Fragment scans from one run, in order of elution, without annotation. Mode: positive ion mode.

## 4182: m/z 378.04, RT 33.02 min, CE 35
{"masses": [309.93, 308.98, 310.97, 308.04],
 "heights": [100, 15, 14, 4]}

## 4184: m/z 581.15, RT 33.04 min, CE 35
{"masses": [448.96, 450.02, 303.16, 435.05],
 "heights": [100, 11, 10, 9]}

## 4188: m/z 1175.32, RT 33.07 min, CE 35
{"masses": [954.39, 1021.37, 1019.41, 960.78, 1155.51, 1052.89, 657.20, 1148.92, 407.35, 1076.73, 885.82, 578.47, 642.54, 811.04],
 "heights": [100, 93, 76, 65, 60, 52, 49, 42, 41, 37, 37, 35, 33, 31]}

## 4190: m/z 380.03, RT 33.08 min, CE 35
{"masses": [311.94, 311.03, 310.11, 312.93],
 "heights": [100, 42, 15, 14]}

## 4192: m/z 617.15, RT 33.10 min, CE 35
{"masses": [471.07, 472.10, 541.85, 542.84],
 "heights": [100, 22, 5, 1]}

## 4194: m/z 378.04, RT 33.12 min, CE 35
{"masses": [309.95, 309.16, 310.99, 307.97],
 "heights": [100, 21, 14, 4]}

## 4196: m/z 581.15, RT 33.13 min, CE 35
{"masses": [449.00, 449.95, 303.16, 435.04, 435.95],
 "heights": [100, 10, 9, 8, 1]}

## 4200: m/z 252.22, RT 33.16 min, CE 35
{"masses": [134.03, 234.01, 207.07, 234.99, 135.08, 116.08, 175.04, 206.02, 210.94, 208.04, 88.02, 174.11, 195.23, 173.13],
 "heights": [100, 91, 53, 13, 6, 5, 5, 4, 4, 4, 3, 2, 2, 2]}

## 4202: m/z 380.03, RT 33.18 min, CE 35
{"masses": [311.94, 310.96, 309.93, 313.03],
 "heights": [100, 42, 19, 13]}

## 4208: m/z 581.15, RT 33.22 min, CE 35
{"masses": [449.00, 450.09, 303.12, 435.00, 436.05, 304.22],
 "heights": [100, 11, 10, 9, 1, 1]}

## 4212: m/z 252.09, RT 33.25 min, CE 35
{"masses": [134.04, 234.06, 207.17, 235.08, 116.09, 135.18, 206.06, 88.07],
 "heights": [100, 92, 11, 11, 5, 5, 4, 3]}

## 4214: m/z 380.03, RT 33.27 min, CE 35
{"masses": [312.01, 311.07, 309.99, 313.00],
 "heights": [100, 51, 20, 12]}

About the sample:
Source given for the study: Lotus japonicus
Acquired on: LTQ-FT (Thermo Fisher Scientific)
Sample: tissue: flower; organism: Lotus japonicus; ecotype: B-129
Study: Metabolic profiling of flavonoids in Lotus japonicus
